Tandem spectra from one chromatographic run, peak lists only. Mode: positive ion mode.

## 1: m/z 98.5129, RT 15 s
77.0069 27
77.9988 18
79.9892 11
80.0347 14
82.0113 16
84.0080 14
87.0042 100
90.9466 29
95.0082 19
96.0106 50

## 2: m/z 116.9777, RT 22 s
78.9395 44
82.9962 100

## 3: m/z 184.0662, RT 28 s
79.0230 41
84.0295 11
88.0395 32
91.0548 25
92.0592 66
94.0652 11
96.0514 10
98.9843 16
106.0507 100
107.0497 21
118.0011 12
119.0682 21
120.0572 41
123.0480 20
123.9898 54
124.0500 19
125.0034 30
134.9216 30
138.9560 10
145.0988 14
150.9536 12
171.9427 14

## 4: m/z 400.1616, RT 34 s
86.0682 2
86.0986 3
87.0576 2
90.0556 15
110.0357 4
112.0503 3
115.0885 3
120.0362 2
130.0988 2
132.0774 26
137.0466 100
138.0500 7
147.9988 2
151.9644 2
153.9793 2
157.1364 2
158.0083 2
163.9679 3
181.9799 7
200.0006 3
218.0072 2
320.9715 2

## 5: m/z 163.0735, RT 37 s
79.0213 100
83.0207 6
84.0431 7
84.9101 5
84.9614 13
85.0264 6
85.0592 78
86.0676 7
95.0514 9
102.0900 13
103.0385 19
103.0562 21
120.0813 40
150.0347 6

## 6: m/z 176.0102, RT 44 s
76.9991 17
79.0210 3
86.0045 41
87.0008 5
88.0020 4
95.0096 100
96.0071 6
104.0146 30
105.0121 2
106.9992 4
107.9926 5
108.9948 4
109.9869 4
112.0948 3
114.1461 2
116.0057 28
116.0693 6
118.0025 4
125.0115 14
130.1025 4
137.0014 4
146.0099 3

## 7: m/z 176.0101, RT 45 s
76.9988 17
77.9996 1
86.0043 40
87.0043 3
95.0100 100
96.0075 6
98.9979 2
104.0148 9
106.9991 3
108.0394 2
108.9960 3
109.9877 5
113.1131 2
116.0062 32
116.0713 3
116.9946 2
118.0023 2
118.9946 4
125.0104 8
130.0995 4
134.0195 2
146.0081 2

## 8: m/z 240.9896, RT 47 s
77.0391 1
79.0225 4
84.0820 2
84.9601 11
93.0694 3
95.0087 1
96.0699 2
102.9708 4
103.0554 17
107.0475 4
116.0071 1
120.0810 100
120.9843 1
149.0609 1
157.0142 1
166.0845 3
168.1072 1

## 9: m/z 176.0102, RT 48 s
76.9982 19
79.0221 4
86.0035 49
86.9962 2
95.0090 100
96.0068 4
96.8584 1
97.9959 1
98.0596 2
100.1137 2
104.0140 27
107.0001 8
108.9985 5
116.0053 38
116.0708 3
117.0040 3
125.0095 15
129.9980 1
130.0981 2
136.9319 1
137.0050 2
147.0029 2

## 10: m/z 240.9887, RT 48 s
79.0230 3
79.0538 4
80.0747 1
81.0696 1
84.9596 22
91.0569 2
93.0704 4
95.0095 1
95.0633 1
96.0687 1
103.0544 24
107.0491 2
107.9437 1
120.0810 100
120.9817 2
123.1204 1
147.9253 1
153.0740 2
162.9761 4
166.0878 4
185.9884 1
196.0970 1

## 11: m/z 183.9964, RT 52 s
74.9537 21
78.0145 13
79.0224 39
90.9475 21
105.9769 9
114.9874 41
115.9850 12
116.9759 11
120.0513 9
122.9928 9
123.9905 71
132.9246 12
133.9238 14
134.9203 100
135.9204 17
144.9901 22
147.9445 14
150.9306 11
150.9480 10
152.9282 27
153.9603 11
167.9579 21

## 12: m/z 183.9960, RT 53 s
79.0207 34
88.9671 13
90.9488 23
92.0565 14
97.9691 23
108.9697 9
113.9881 11
114.9894 25
116.9081 17
116.9507 9
116.9809 10
117.9763 9
118.9420 15
123.0563 10
123.9938 100
124.0486 13
134.9202 90
137.0797 14
150.9548 14
152.9320 45
167.9537 26
168.9657 10

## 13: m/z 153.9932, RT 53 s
79.0210 100
87.9047 6
88.9530 7
105.9168 13
110.0330 19
117.9244 7
120.0706 12
120.9335 6
135.9285 8
136.0150 7
140.9836 10

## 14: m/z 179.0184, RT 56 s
77.9948 13
78.9959 14
79.0209 11
84.9605 9
86.9954 9
88.0015 35
88.9095 10
96.0080 15
97.0049 32
97.0697 10
100.1106 16
100.9441 10
101.0027 100
105.0123 11
106.0095 14
110.0042 12
117.0060 25
119.0225 13
130.0036 11
134.9589 32
136.9522 9
150.9498 10

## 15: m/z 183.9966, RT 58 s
78.0145 10
79.0216 26
90.9487 17
97.9697 24
106.9757 13
113.9681 9
114.9928 11
115.9823 17
116.9107 22
116.9788 24
118.9436 10
123.9930 100
124.9870 11
132.9216 18
134.9205 67
144.9889 21
150.9519 18
152.9304 60
153.9588 15
159.9735 8
167.9507 13
168.9664 15

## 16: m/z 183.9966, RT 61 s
78.0119 24
79.0214 46
81.0144 14
90.9453 15
97.9670 50
105.9821 13
113.9641 47
114.9871 42
115.9828 38
116.9102 12
118.9386 12
122.9965 14
123.9922 100
125.9835 19
132.9562 22
134.9205 72
144.9917 25
146.9854 21
149.9424 16
152.9331 54
154.9283 28
169.9569 20

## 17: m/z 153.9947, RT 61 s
79.0209 100
84.0805 5
90.9504 12
98.9900 6
100.9409 7
100.9916 11
107.9139 4
110.0367 7
116.9111 8
128.9892 9
135.9181 7
137.0091 9

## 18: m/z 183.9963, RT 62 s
79.0214 47
88.9718 25
90.9489 30
97.9676 30
114.9875 43
115.9815 59
116.9106 44
116.9836 28
122.9925 30
123.9923 100
124.9933 15
131.9743 37
132.9978 15
134.9200 98
135.9204 26
150.9521 22
152.9308 43
153.9589 41
153.9950 27
155.9554 22
167.9559 40
168.9622 33

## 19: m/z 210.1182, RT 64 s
80.0248 7
84.9654 8
86.0962 100
97.0648 9
100.9433 10
104.0126 5
118.9388 7
121.0358 4
125.0016 7
125.9615 7
132.1009 8
133.0975 12
140.9938 6
165.1357 4

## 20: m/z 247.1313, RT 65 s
79.0232 28
84.0442 19
84.9581 18
90.0528 15
94.0693 15
95.0124 23
104.0574 24
115.0527 14
120.0814 100
121.0834 23
122.0889 18
128.0034 14
131.0854 13
140.9921 13
153.8989 19
159.0063 36
166.9957 16
169.0926 16
171.9146 12
173.1258 13
186.9253 26
236.0710 14

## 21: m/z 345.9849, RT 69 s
79.0232 28
84.0823 20
90.9476 30
98.9896 18
103.9254 16
116.9084 20
118.9258 34
119.0370 29
131.0481 19
134.9188 100
134.9599 20
137.0445 49
149.9432 21
152.9679 17
152.9866 15
181.9508 17
186.9372 22
196.0030 16
243.0438 16
243.8443 17
269.9802 16
293.9454 15

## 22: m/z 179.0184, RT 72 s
76.9953 11
78.9950 18
79.0212 20
83.0860 12
83.9295 10
84.9596 13
86.0016 14
87.0044 12
88.9971 12
89.0256 11
95.0087 32
100.0749 16
101.0024 100
110.0409 9
110.9835 11
118.0029 16
119.0153 9
123.0545 12
134.9556 20
141.0088 10
148.0069 10
162.9803 9

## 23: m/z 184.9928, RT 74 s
79.0212 30
88.9687 11
90.9460 18
100.9444 13
114.9876 9
115.9770 37
116.9100 19
116.9978 11
120.9421 10
123.9919 77
124.0800 9
124.9870 7
134.9205 100
144.9897 25
148.9229 8
149.9451 13
150.9014 9
150.9611 9
152.9313 39
156.9462 10
164.9435 8
168.9564 15

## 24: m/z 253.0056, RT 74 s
79.0574 16
84.9579 100
102.9660 13
110.9545 17
114.0553 14
119.0038 15
123.0504 15
123.1147 18
124.0334 13
127.8680 18
133.9583 16
134.9803 39
135.0823 13
150.9562 15
152.9953 25
153.9951 16
165.0061 15
193.1670 16
195.1105 21
210.9679 16
229.0389 15
245.0143 15

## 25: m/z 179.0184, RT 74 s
79.0191 15
81.0130 11
81.9933 10
84.9594 20
86.0059 12
86.9930 15
87.0392 15
91.0541 17
95.0098 22
97.0081 13
99.9892 13
100.0765 29
101.0034 100
106.0113 15
119.0067 10
123.0522 13
134.0872 12
134.9534 23
150.9519 17
152.9709 15
154.9363 11
160.0068 10

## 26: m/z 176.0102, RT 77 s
76.9985 14
79.0214 5
84.9577 2
85.9707 2
86.0046 42
87.0035 7
87.9996 2
94.0018 2
95.0091 100
96.0067 6
97.0129 2
100.0916 2
104.0146 19
107.0034 2
107.9913 4
116.0063 43
117.0025 4
118.0041 3
118.9952 2
125.0113 20
137.0121 2
146.0097 3

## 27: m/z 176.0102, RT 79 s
76.9990 24
77.9890 4
79.0216 5
86.0044 43
86.0749 2
86.9994 3
89.9710 2
95.0095 100
96.0081 5
97.9962 4
104.0145 12
107.0022 7
107.9954 2
108.9934 3
109.0248 3
116.0053 24
116.9991 6
118.0026 2
118.9967 2
119.0077 2
125.0101 15
146.0086 4

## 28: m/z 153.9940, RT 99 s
79.0215 100
90.9469 9
95.0100 11
110.0165 22
110.0694 10
111.0426 10
135.9250 12
146.9985 10
147.9203 4
150.9505 28
151.9473 8

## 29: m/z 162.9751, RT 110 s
79.0206 39
84.0429 8
84.9603 100
85.0582 53
95.0868 10
102.9728 9
105.9558 5
120.9603 8
147.0684 7
162.9780 14

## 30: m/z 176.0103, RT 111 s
76.9985 17
77.9889 2
79.0211 4
81.9976 1
84.9607 2
86.0044 42
95.0094 100
96.0067 5
97.0054 2
97.9946 5
100.9816 3
104.0146 27
106.9992 4
107.9965 2
108.9939 5
116.0061 30
116.9999 1
118.0006 6
123.9917 1
125.0125 12
128.9841 2
146.0082 3

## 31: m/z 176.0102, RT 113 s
76.9987 24
78.9941 2
84.9594 5
86.0045 55
87.0003 5
90.9337 1
95.0090 100
96.0097 2
97.9947 3
104.0141 19
105.0123 3
107.0003 5
108.9934 2
109.9883 3
113.0222 2
116.0055 25
116.9981 3
117.9987 4
120.0028 3
125.0125 11
129.0054 2
146.0073 2

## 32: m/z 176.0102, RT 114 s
76.9986 21
77.9872 2
79.0234 2
84.9582 4
86.0043 55
87.0002 1
95.0090 100
96.0068 7
97.9964 3
102.1225 1
104.0146 19
106.9992 6
107.9966 2
108.9948 5
116.0055 29
116.1544 3
117.0025 3
118.0012 3
125.0109 12
126.0111 1
146.0085 2
147.0630 1

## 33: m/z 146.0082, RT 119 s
74.9759 8
76.9985 33
84.9615 14
86.0033 24
87.0009 26
87.9844 12
90.9485 24
91.0543 20
95.0097 100
98.9519 11
106.9747 11
116.0046 22
116.9132 21
116.9605 13
117.0121 6
117.0506 8
118.0637 9
118.9948 17
120.9475 14
124.9828 11
134.9192 17
136.9061 8

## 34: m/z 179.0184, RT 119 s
79.0202 23
84.9636 19
86.0031 30
88.0001 22
89.0233 17
96.0074 32
97.0079 14
99.9895 18
100.0785 12
100.9434 22
101.0035 100
107.9542 14
116.9686 13
118.0017 13
118.9241 11
119.0485 27
119.9342 14
134.9559 50
135.9582 14
136.0791 13
142.9768 23
160.0774 15

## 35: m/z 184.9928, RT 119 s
90.9485 31
98.9769 14
105.9784 13
114.9891 48
115.9814 31
116.9080 24
117.9755 39
118.0628 13
123.9919 63
124.9841 12
125.9726 21
132.9951 12
134.9205 100
135.0232 15
144.9853 25
149.0155 14
150.9533 39
152.9290 37
152.9501 18
167.9562 26
168.9657 14
170.9315 20

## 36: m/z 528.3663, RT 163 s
81.0704 4
91.0534 4
93.0704 4
95.0856 5
97.1017 5
109.1018 10
125.0962 3
136.1133 5
137.0955 3
140.1082 7
154.1232 100
155.1260 13
168.1386 15
169.1387 2
171.1497 46
172.1537 5
185.1650 4
305.2241 3
306.2070 4
323.2340 9
324.2258 3
341.2443 9

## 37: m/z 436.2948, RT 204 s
108.0450 2
124.0867 4
125.0709 11
126.0557 6
191.1150 4
208.1454 8
209.1286 15
210.1297 3
218.1286 8
219.1161 3
274.1882 2
275.1757 10
292.2022 18
293.1845 8
302.1860 13
303.1896 4
358.2528 2
376.2592 100
377.2620 18
378.2647 2
394.2678 4
432.2176 2

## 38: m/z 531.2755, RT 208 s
79.0534 2
80.0506 1
81.0688 1
83.0505 2
85.0279 2
91.0539 11
92.0579 2
95.0502 1
104.0618 2
105.0694 6
107.0860 13
114.0664 15
115.0663 1
117.0696 3
119.0856 100
120.0889 9
123.0557 4
131.0879 1
133.0662 8
135.0816 2
263.1283 1
531.2757 1

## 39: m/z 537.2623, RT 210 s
79.0529 2
80.0494 7
83.0496 3
86.0959 4
91.0556 3
95.0844 2
104.1071 3
107.0861 16
109.0624 2
119.0856 48
120.0901 3
123.0555 100
124.0551 4
125.0007 4
133.0651 3
135.0797 12
154.1238 3
183.1560 2
184.0732 5
196.1658 2
281.1351 4
415.2101 3

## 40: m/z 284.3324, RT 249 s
81.0466 10
81.0718 7
92.9455 10
107.0773 8
117.0711 9
118.9271 12
119.0820 8
135.0880 9
139.0738 11
149.1304 7
155.0007 7
174.9762 8
193.1766 11
215.9013 4
222.9459 6
231.0728 9
231.8603 12
235.2038 8
237.1116 7
256.8868 5
269.2279 5
284.3319 100

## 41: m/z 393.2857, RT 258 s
86.0966 30
93.0698 7
125.0710 18
125.0883 14
129.0683 8
130.9998 10
142.9728 12
145.0108 10
156.9926 8
191.1179 7
208.1437 8
209.1253 14
209.1506 9
219.0926 8
219.1121 12
291.9614 9
292.2027 45
293.1873 9
302.1894 12
342.0246 8
376.2621 100
377.2685 11

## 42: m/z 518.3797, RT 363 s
81.0692 6
88.0451 5
106.0505 6
121.1040 5
125.0017 7
147.1176 10
173.0394 8
180.9821 5
184.0757 10
214.9888 6
249.0669 100
250.0697 17
305.1294 42
306.1247 9
306.1427 9
337.2774 12
361.1935 94
362.1978 15
417.2608 23
418.2590 28
473.3266 10
518.3748 7

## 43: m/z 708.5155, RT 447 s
91.0571 8
147.1158 18
251.0492 41
307.1076 6
327.0787 60
328.0815 6
383.1424 52
384.1418 13
439.2036 68
440.2078 16
495.2661 100
496.2711 38
497.2680 13
510.5588 6
511.5724 7
551.3260 23
552.3299 19
607.3890 21
608.3927 22
663.4459 19
664.4561 20
679.4684 6

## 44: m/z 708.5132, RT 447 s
91.0545 8
147.1163 22
251.0481 44
252.0490 6
307.1141 11
327.0789 100
328.0784 23
383.1402 91
384.1463 27
439.2037 85
440.2064 22
495.2685 96
496.2688 24
497.2722 7
551.3265 40
552.3328 17
607.3911 39
608.3955 18
609.3926 8
663.4543 34
664.4561 10
708.5193 6

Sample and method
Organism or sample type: Mus musculus
Instrument: maXis
This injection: material: footpad tissue
Project: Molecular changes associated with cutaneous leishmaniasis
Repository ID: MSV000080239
